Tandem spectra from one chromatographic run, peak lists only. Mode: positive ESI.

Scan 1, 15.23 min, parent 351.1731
220.2190(11); 236.9250(9); 238.0850(7); 239.1450(8); 305.1451(32); 306.0530(14); 307.1181(49); 309.1440(15); 310.2240(9); 321.9271(9); 323.1601(100); 324.1620(21); 333.1771(37); 334.1630(30)

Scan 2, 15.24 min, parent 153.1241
85.1081(100); 97.0921(64); 111.0331(12)

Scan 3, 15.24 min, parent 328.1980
120.0600(7); 133.1231(7); 153.0771(7); 181.0191(62); 182.0101(6); 281.0630(6); 282.0901(7); 283.1160(10); 299.2050(37); 300.1911(100); 301.1781(20); 309.0911(67); 310.0621(26); 311.1170(11)

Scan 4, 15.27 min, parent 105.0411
77.0660(8); 79.0461(100); 80.0330(25)

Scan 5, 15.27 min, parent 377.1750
148.1481(8); 212.0480(8); 230.1331(36); 274.0731(9); 288.1030(18); 289.1170(100); 290.0840(26); 291.0491(11); 329.3701(13); 330.2870(9); 341.1920(33); 349.1760(14); 359.1581(73); 360.1280(16)

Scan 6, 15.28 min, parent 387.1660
228.1170(13); 257.1701(22); 340.0731(37); 341.1620(39); 342.1631(48); 343.2001(99); 344.2271(23); 357.1771(15); 358.1880(35); 359.2161(100); 360.2101(33); 368.1631(27); 369.1721(73); 370.1890(25)

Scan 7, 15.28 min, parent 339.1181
210.0130(14); 237.1361(76); 238.0951(100); 239.0811(51); 240.0691(52); 240.9571(6); 255.0520(30); 256.0441(44); 277.0970(6); 292.2231(11); 293.1731(26); 310.0391(6); 311.1351(14); 321.0540(8)

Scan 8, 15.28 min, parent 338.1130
209.0951(12); 227.0770(3); 237.1101(100); 238.0661(12); 239.0901(39); 240.1211(7); 255.0961(40); 256.0401(6); 276.1781(8); 292.1031(21); 293.0220(4); 294.0620(3); 310.0741(6)

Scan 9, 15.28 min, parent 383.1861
224.1241(17); 226.1381(14); 237.0511(11); 292.1161(100); 309.1880(9); 336.1781(25); 337.1411(78); 338.1880(36); 354.2681(40); 355.2031(73); 356.1490(33); 364.1811(25); 365.1701(30); 366.2111(13)

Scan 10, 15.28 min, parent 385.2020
228.0310(35); 286.0461(14); 292.1190(65); 293.0950(71); 329.0221(14); 338.2511(96); 339.2111(60); 340.1711(24); 341.1041(14); 356.1940(51); 357.1651(86); 366.2031(43); 367.1180(100); 368.0611(16)

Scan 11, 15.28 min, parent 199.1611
86.0151(100); 98.1121(4); 128.9920(4); 131.1530(5); 136.1041(50); 137.0780(6); 143.0640(12); 144.1300(4); 153.1381(41); 154.0820(20); 170.0680(4); 171.1321(30); 172.0910(7); 181.1720(33)

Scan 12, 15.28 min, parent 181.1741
67.9871(4); 70.0281(14); 96.0181(5); 113.1161(14); 124.0411(7); 125.1410(5); 136.1251(12); 153.1371(100); 154.1151(15); 162.9660(5); 164.1571(6); 165.0651(28)

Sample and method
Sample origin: Trichophyton erinacei
Acquired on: Orbitrap Fusion
Run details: strain: IMI 101051; extract: HP-20 resin, acetone eluate; medium: Sabouraud dextrose broth; material: culture broth extract
Title: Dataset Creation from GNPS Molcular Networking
